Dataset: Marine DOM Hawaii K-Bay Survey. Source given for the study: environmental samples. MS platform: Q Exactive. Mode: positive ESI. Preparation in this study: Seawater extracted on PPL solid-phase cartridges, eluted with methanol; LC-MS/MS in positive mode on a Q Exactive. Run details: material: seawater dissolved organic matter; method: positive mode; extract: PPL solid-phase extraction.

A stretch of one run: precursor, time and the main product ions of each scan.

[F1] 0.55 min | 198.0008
84.9599 50
97.0077 83
106.9920 287
125.0026 562
156.9747 78
158.0030 283
174.9851 999
175.9846 65
176.0134 167
179.9906 45
198.0009 347

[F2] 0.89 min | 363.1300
126.0548 30
138.0549 34
149.0229 44
152.0568 999
346.1386 31

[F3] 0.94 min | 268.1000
136.0619 999
137.0466 38
137.0668 48
251.1033 58

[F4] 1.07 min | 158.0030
78.9972 100
88.9685 31
90.9477 35
97.0076 409
106.9919 451
113.0597 101
125.0025 999
125.9609 40
128.9507 155
135.9453 82
146.9613 111
153.9559 61

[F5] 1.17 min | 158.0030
78.9972 100
88.9686 35
90.9478 44
97.0077 408
106.9920 467
107.9504 31
113.0597 119
125.0025 999
125.9610 42
128.9507 189
135.9454 96
146.9613 129
153.9559 71

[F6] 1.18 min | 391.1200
149.0235 515
150.0267 40
167.0341 55
374.1328 22
391.1199 999

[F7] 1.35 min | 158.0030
78.9972 95
88.9685 40
90.9477 46
97.0077 408
106.9920 442
107.9505 41
113.0597 142
125.0025 999
125.9610 55
128.9507 211
135.9454 107
146.9613 159
153.9560 82

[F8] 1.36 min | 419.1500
80.9558 22
86.0965 26
97.0290 23
99.0437 28
111.0444 21
208.9812 28
215.0695 23
233.0817 27
238.0346 22
242.0318 30
296.0901 25
321.0962 43
349.0950 24
357.0791 39
367.1018 39
374.1340 32
384.1055 22
385.0719 45
385.1137 32
402.1250 45
419.1508 999

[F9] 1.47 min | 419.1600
86.0967 175
137.0596 235
177.0538 259
181.0868 214
219.0654 281
240.0176 219
261.0782 250
287.0833 214
293.0976 222
303.0858 193
307.0789 197
321.0974 269
339.0698 332
339.1070 345
367.1022 640
381.3909 196
402.1267 999

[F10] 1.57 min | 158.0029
78.9973 98
88.9685 50
90.9477 58
95.0491 33
97.0077 392
106.9920 448
107.9504 39
113.0597 178
125.0025 999
125.9610 60
128.9507 249
135.9454 121
141.0545 33
146.9613 175
153.9560 96

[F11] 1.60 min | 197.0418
123.0802 34
126.9554 31
137.0600 40
151.0754 73
156.9751 67
165.0663 52
166.0863 93
169.0858 39
174.9850 999
179.9901 45
197.0421 344

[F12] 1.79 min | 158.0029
78.9973 98
88.9685 53
90.9477 56
95.0492 41
97.0077 393
99.0441 33
106.9920 438
107.9504 45
113.0597 219
123.0440 35
125.0025 999
125.9609 66
128.9507 272
135.9454 131
141.0546 46
146.9613 177
153.9559 94

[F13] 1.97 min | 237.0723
120.0809 999
121.0843 115
171.0330 159
183.9127 49
189.0436 137
192.1015 70
197.0118 30
201.9221 40
213.9230 127
215.0229 393
219.1133 64
220.0970 152
233.0334 203
237.0728 685

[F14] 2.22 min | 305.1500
83.0495 507
86.0965 455
87.0444 367
93.0700 453
95.0491 521
96.0806 330
97.0284 443
105.0699 436
109.0646 325
114.0910 332
121.0649 385
122.0608 313
125.0597 340
127.0393 422
136.0757 510
153.0547 393
161.0965 352
179.0695 419
213.0894 408
216.0660 361
216.1385 327
225.0774 366
242.1393 376
245.1254 323
253.0693 584
253.1084 361
259.1108 326
259.1430 999
260.0902 320
261.1230 829
271.0803 924
273.1229 927
287.1003 372
288.1312 778
288.1608 909
289.1197 464

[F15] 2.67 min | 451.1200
95.0490 51
110.0600 44
111.0438 40
114.0912 338
120.0800 58
123.0807 41
159.0811 43
175.0761 45
182.1133 44
235.1111 39
249.1576 999
250.1604 138
255.1012 54
267.1033 43
281.1200 43
327.1269 44
343.1229 45
345.1412 45
370.1322 43
371.1137 49
387.1089 49
387.1520 39
399.1111 39
405.1208 59
406.1120 44
415.1007 46
415.1502 42
416.1457 40
417.1198 131
433.1149 47
433.1665 51
434.1060 75
434.1519 63
435.1370 150
447.3468 61
451.1198 393

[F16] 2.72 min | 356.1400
95.0490 304
99.0442 336
109.0648 309
114.0913 566
147.0804 314
157.1012 309
163.0754 319
173.0961 335
175.0752 437
177.0912 315
189.0911 341
201.0906 387
203.1061 552
205.0860 427
213.0912 324
219.1020 348
227.1759 639
229.0852 478
233.0813 411
247.0961 616
265.1078 387
275.0913 717
292.0836 307
293.1028 850
294.0988 297
303.0848 347
303.1219 346
311.1152 405
320.1150 459
321.0983 798
321.1341 366
338.0873 319
338.1249 583
339.1128 999
339.1518 324
340.1061 361

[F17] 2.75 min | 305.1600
111.0440 5
253.0714 12
271.0813 9
273.1237 8
273.1589 8
287.1006 9
288.1277 9
288.1618 9
305.1563 999

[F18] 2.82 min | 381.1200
83.0494 215
111.0440 215
136.0757 258
201.0906 219
203.1064 239
213.0914 235
217.0865 235
227.1066 231
229.0865 227
243.1021 292
244.0982 256
271.0965 343
271.1320 220
273.1136 221
274.1092 227
289.1095 268
300.0886 220
300.1244 260
304.1208 214
317.1058 409
318.1007 431
318.1327 389
319.1220 279
335.1149 411
336.1096 351
345.1017 296
345.1409 213
346.0944 330
346.1324 320
347.1184 224
363.1117 739
363.1578 410
364.0977 630
364.1451 667
365.1282 426
381.1220 999

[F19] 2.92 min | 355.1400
99.0443 42
130.1591 999
137.0602 42
159.0805 42
161.0963 50
163.0749 42
173.0956 59
175.0754 50
187.0751 48
189.0910 55
203.0702 45
203.1067 49
217.0864 51
219.1016 44
229.0861 47
231.1016 47
247.0972 49
257.1177 44
274.1094 46
275.0930 41
278.1028 53
291.0872 51
291.1248 45
292.1189 100
293.1048 41
309.0989 47
310.0928 42
319.1201 51
320.1151 83
321.0985 58
321.1338 51
337.0918 60
337.1388 79
338.0868 70
338.1249 152
339.1078 88

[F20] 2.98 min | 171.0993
83.0493 101
89.0711 38
93.0700 31
95.0492 123
97.0648 39
100.1122 31
107.0856 31
111.0441 999
112.0474 88
125.0598 47
130.9664 56
135.0804 34
143.0704 59
148.9771 114
153.0910 53
171.0993 427

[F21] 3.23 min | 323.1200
95.0492 312
110.0600 376
124.0758 378
135.0806 355
138.0913 430
143.0856 311
161.0960 310
164.0937 496
173.0959 426
188.1067 343
189.0901 499
199.1119 352
216.1032 332
217.1230 321
231.1021 360
232.0963 637
234.1130 321
246.1120 461
260.0909 453
260.1291 324
261.1219 321
262.1079 524
273.1237 300
277.1167 448
278.1018 675
278.1396 360
279.1343 433
288.0869 324
288.1232 363
291.1332 442
292.1185 304
305.1104 938
305.1475 775
306.0976 880
306.1346 999
307.1275 350

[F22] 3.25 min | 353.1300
109.0648 166
111.0443 159
119.0857 186
145.1015 166
147.0806 153
157.1013 172
171.1173 155
173.0961 248
175.0759 167
187.1122 216
189.0910 167
215.1080 156
219.1019 154
227.1074 188
243.1004 211
245.1177 158
246.1122 226
247.0973 171
261.1136 168
271.0977 183
271.1331 160
289.1088 275
290.1035 316
307.1194 227
308.1132 273
317.1040 266
318.0990 246
318.1362 166
319.1220 178
321.1095 157
335.1182 478
335.1573 262
336.1063 526
336.1440 400
337.1337 304
353.1249 999

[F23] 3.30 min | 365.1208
83.0492 121
86.0967 417
120.0808 145
136.0755 182
137.0599 149
147.0804 122
171.1165 125
182.0818 149
185.0965 140
197.0960 126
201.0908 130
203.1068 136
213.0914 123
215.1070 190
216.1024 120
227.1076 134
231.1023 144
255.1031 141
259.0971 143
273.1135 157
274.1092 161
301.1082 251
301.1449 145
302.1028 254
302.1393 153
303.1272 140
319.1223 184
320.1151 177
330.1001 142
330.1366 140
333.1446 131
347.1185 443
347.1615 293
348.1071 380
348.1475 397
365.1245 999

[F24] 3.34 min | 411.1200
185.0966 326
211.1123 339
213.0910 420
213.1273 342
215.1068 383
227.1071 414
241.0855 370
241.1232 449
257.1183 473
259.0963 338
271.0962 357
273.1117 363
283.0951 348
285.1122 654
301.1071 398
303.1223 447
313.1071 493
329.1013 357
330.0995 328
330.1371 408
331.1179 606
347.1116 585
348.1107 427
349.1299 460
359.1125 497
365.1265 375
366.1212 396
375.1034 592
375.1478 319
376.1411 373
377.1249 992
393.1153 687
394.1123 365
394.1583 848
395.1346 739
411.1220 999

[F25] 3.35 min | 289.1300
85.0287 766
93.0700 434
97.0651 511
99.0441 424
107.0858 369
111.0442 621
113.0597 449
127.0388 801
127.0757 409
137.0598 454
145.1011 415
151.0755 455
153.0548 999
165.0550 402
167.0705 677
177.0911 350
181.0858 373
195.0667 350
209.0812 417
213.0755 611
219.1019 441
227.0922 475
231.1205 637
237.1131 897
255.0861 540
255.1231 399
271.1081 782
272.1652 418

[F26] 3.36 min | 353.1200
159.0807 351
161.0962 311
173.0966 388
175.0755 316
185.0963 287
187.1118 313
189.0911 403
201.0907 355
203.1064 368
205.0860 340
215.1072 339
219.1026 332
227.1071 390
229.0854 371
229.1228 345
243.1017 450
261.1125 442
262.1090 378
271.0970 348
273.1122 352
289.1082 590
290.1034 533
290.1400 302
291.1245 324
307.1199 409
308.1132 625
308.1487 284
317.1047 412
318.0985 532
318.1358 402
319.1167 391
335.1196 935
335.1629 444
336.1082 999
336.1457 796
337.1335 446

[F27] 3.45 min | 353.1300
147.0804 194
157.1015 167
163.0755 157
171.1168 161
173.0965 198
199.1115 162
201.0912 216
215.1069 232
217.1232 184
219.1017 169
229.0864 196
243.1008 207
245.1164 217
247.0972 170
261.1120 221
262.1094 195
271.0972 167
271.1316 197
273.1131 176
289.1078 329
290.1035 309
291.1196 215
307.1210 225
308.1131 245
308.1504 199
317.1047 248
317.1406 166
318.1038 229
318.1359 221
319.1200 219
335.1183 465
335.1567 236
336.1083 495
336.1460 400
337.1327 300
353.1257 999

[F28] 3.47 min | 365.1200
86.0965 144
99.0442 108
125.0596 107
136.0757 125
157.1011 123
159.0807 116
173.0959 105
175.0754 109
189.0908 105
197.0953 110
199.1117 111
203.1068 106
211.1119 105
213.0914 162
215.1069 107
227.1067 131
231.1016 113
255.1009 117
273.1129 116
301.1085 226
301.1440 135
302.1033 144
302.1416 106
305.1096 122
319.1209 223
320.1154 179
320.1512 115
329.1053 112
330.0974 112
330.1372 162
347.1184 331
347.1570 238
348.1066 302
348.1465 366
349.1360 195
365.1241 999

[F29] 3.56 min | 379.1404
86.0966 278
109.0648 114
120.0810 245
124.0759 127
136.0756 122
157.1010 118
171.1168 111
173.0963 128
185.0961 125
199.1116 115
213.0914 144
215.1062 162
227.1069 151
233.1653 153
243.1023 118
269.1169 151
273.1142 117
274.1104 114
287.1281 131
288.1249 143
297.1141 114
298.1101 111
301.1117 130
315.1244 240
316.1197 164
319.1252 114
333.1352 188
334.1299 136
343.1209 150
344.1145 138
347.1233 220
361.1331 387
362.1230 340
362.1679 207
363.1512 155
379.1415 999

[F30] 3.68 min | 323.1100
105.0700 48
109.0649 49
124.0758 49
145.1015 44
157.1006 60
159.0809 53
171.0802 41
171.1171 50
173.0962 69
175.0754 46
185.0964 60
187.1116 49
189.0914 53
203.1069 47
204.1029 40
216.1029 42
217.0871 41
217.1227 42
231.1002 61
232.0973 54
246.1136 43
259.1023 48
260.0907 57
260.1290 67
277.1133 53
278.1033 81
278.1400 45
279.1324 41
279.1692 43
287.0927 43
291.1327 66
305.1063 118
305.1455 99
306.0973 107
306.1348 127
323.1110 999

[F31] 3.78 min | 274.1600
81.0702 321
85.0288 437
86.0965 845
95.0493 349
99.0441 670
105.0700 337
107.0491 462
109.0648 364
111.0441 479
113.0595 724
119.0858 437
123.0808 357
127.0393 484
135.0805 376
137.0600 648
146.1178 548
147.0806 516
151.0756 694
157.1015 390
161.0961 399
165.0917 374
179.0709 847
183.1014 475
189.0917 326
193.0856 622
197.0810 511
211.0960 810
214.1231 375
221.0811 483
221.1172 928
229.1234 388
239.0913 665
239.1276 528
257.0993 639
257.1304 999
258.1122 606

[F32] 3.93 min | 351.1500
111.0439 118
124.0757 135
145.1013 112
147.0802 114
157.1012 133
159.1133 315
161.0962 129
171.1168 111
173.0961 115
185.0962 135
187.1103 131
199.1114 118
213.1266 133
215.1073 145
217.1228 133
227.1068 139
229.1223 112
241.1232 137
243.1382 129
245.1173 129
246.1143 116
269.1176 113
274.1056 161
287.1282 203
288.1244 177
292.1183 124
305.1425 161
306.1341 208
315.1238 144
316.1205 174
319.1272 176
320.1141 117
333.1382 324
334.1299 345
334.1672 172
351.1452 999

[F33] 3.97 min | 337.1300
105.0701 63
124.0759 61
131.0858 60
143.0857 58
145.1017 61
159.1170 61
161.0962 66
171.1170 69
173.0963 61
185.0965 67
187.1120 63
189.0912 56
203.1060 77
213.0909 64
213.1280 56
215.1072 59
217.0860 55
227.1072 61
229.1221 86
231.1008 77
245.1154 87
255.1018 60
259.0992 58
273.1138 102
274.1083 100
291.1284 123
292.1194 94
301.1089 62
302.1043 83
305.1121 75
319.1219 173
319.1591 75
320.1137 192
320.1512 154
321.1426 98
337.1274 999

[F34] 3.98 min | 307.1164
81.0703 28
93.0702 25
95.0494 27
115.0390 27
119.0858 26
123.0803 34
124.0758 37
127.0753 41
137.0597 36
140.0705 51
145.1007 38
155.0704 43
157.1014 28
159.0654 32
173.0812 43
173.0963 33
175.1117 25
187.1120 27
201.0916 36
215.1073 28
243.0536 28
243.1022 25
244.0972 29
246.1127 29
248.1287 34
261.1170 31
262.1081 33
263.1393 29
275.1021 26
276.1221 28
289.1137 59
289.1500 28
290.1059 60
290.1395 60
291.1333 26
307.1158 999

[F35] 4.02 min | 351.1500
83.0494 115
105.0699 113
107.0854 112
120.0809 132
133.1013 117
157.1014 155
159.1167 126
161.0962 116
171.1170 122
185.0965 132
187.1119 114
199.1116 140
201.0909 126
203.1065 115
213.0919 151
215.1074 168
217.0865 116
227.1068 138
241.1225 177
245.1172 166
259.1331 141
269.1168 141
287.1280 271
288.1255 163
305.1040 126
305.1377 179
306.1349 217
315.1236 175
316.1198 158
319.1289 178
333.0984 118
333.1381 320
334.1304 365
334.1674 160
335.1529 137
351.1455 999

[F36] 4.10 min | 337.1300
109.0649 73
119.0853 54
124.0757 53
145.1009 57
157.1008 71
171.1168 56
173.0960 71
175.1116 51
185.0956 49
187.1116 82
189.0913 72
199.1113 64
203.1071 69
213.0898 55
213.1270 52
215.1063 56
217.0856 77
231.1006 67
245.1181 54
246.1124 52
255.1017 50
273.1108 92
273.1485 56
274.1063 75
276.1216 48
291.1236 87
292.1181 93
301.1069 76
302.1023 59
305.1109 54
319.1215 149
319.1602 57
320.1130 136
320.1499 116
321.1401 111
337.1256 999

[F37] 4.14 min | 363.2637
95.0494 15
97.0650 11
111.0441 12
120.0808 16
123.0807 11
125.0595 12
139.0757 14
148.1118 20
149.0236 13
150.1278 12
157.1017 17
163.0755 12
165.0914 14
171.1169 13
189.0913 14
197.0958 11
199.1118 12
243.1380 12
246.1854 15
253.1224 13
257.1182 15
264.1946 18
271.1328 14
285.1139 12
299.1288 17
300.1252 17
303.1283 13
317.1025 12
317.1405 15
318.1362 18
328.1234 13
331.1657 13
345.1389 30
346.1288 39
346.1676 14
363.2648 999

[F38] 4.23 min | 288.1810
81.0701 447
83.0493 366
85.0650 372
95.0493 656
95.0856 273
99.0443 343
109.0648 696
111.0442 780
113.0598 557
119.0853 316
123.0805 268
127.0754 766
133.1011 283
137.0600 324
147.0804 319
151.0757 582
153.0547 311
155.0707 371
161.0968 292
175.0759 399
179.0705 447
183.1170 347
189.0912 331
193.0858 687
197.1327 274
203.1068 282
207.1021 475
211.0957 598
225.1103 472
235.0976 543
235.1324 320
239.0917 739
243.1383 290
253.1062 999
271.1151 680
271.1495 354

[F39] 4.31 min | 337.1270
109.0647 43
124.0756 41
131.0857 39
143.0854 38
145.1015 45
157.1010 38
159.1164 49
161.0964 49
171.1175 47
173.0961 44
185.0964 46
187.1113 42
189.0908 48
199.1120 49
203.1062 54
213.1268 38
215.1077 45
217.1216 44
227.1082 46
229.1230 48
231.1001 70
245.1185 43
255.1007 42
273.1125 68
273.1484 56
291.1236 72
292.1180 71
301.1127 45
301.1443 43
305.1101 41
319.1186 97
319.1581 46
320.1128 103
320.1492 126
321.1357 45
337.1258 999

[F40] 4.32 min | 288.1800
81.0702 306
83.0495 380
85.0651 343
95.0492 311
97.0650 316
99.0442 564
109.0649 622
111.0443 848
113.0598 902
127.0755 583
137.0602 380
143.0704 334
143.0858 354
145.1012 365
147.0806 339
151.0755 950
161.0964 393
165.0914 400
175.0760 356
179.0710 351
179.1070 299
189.0916 375
193.0865 645
203.1073 293
207.1021 620
211.0967 999
221.0818 438
225.1120 821
235.0970 597
235.1328 385
239.0913 721
243.1389 314
253.1071 930
253.1441 415
257.0948 294
271.1176 461
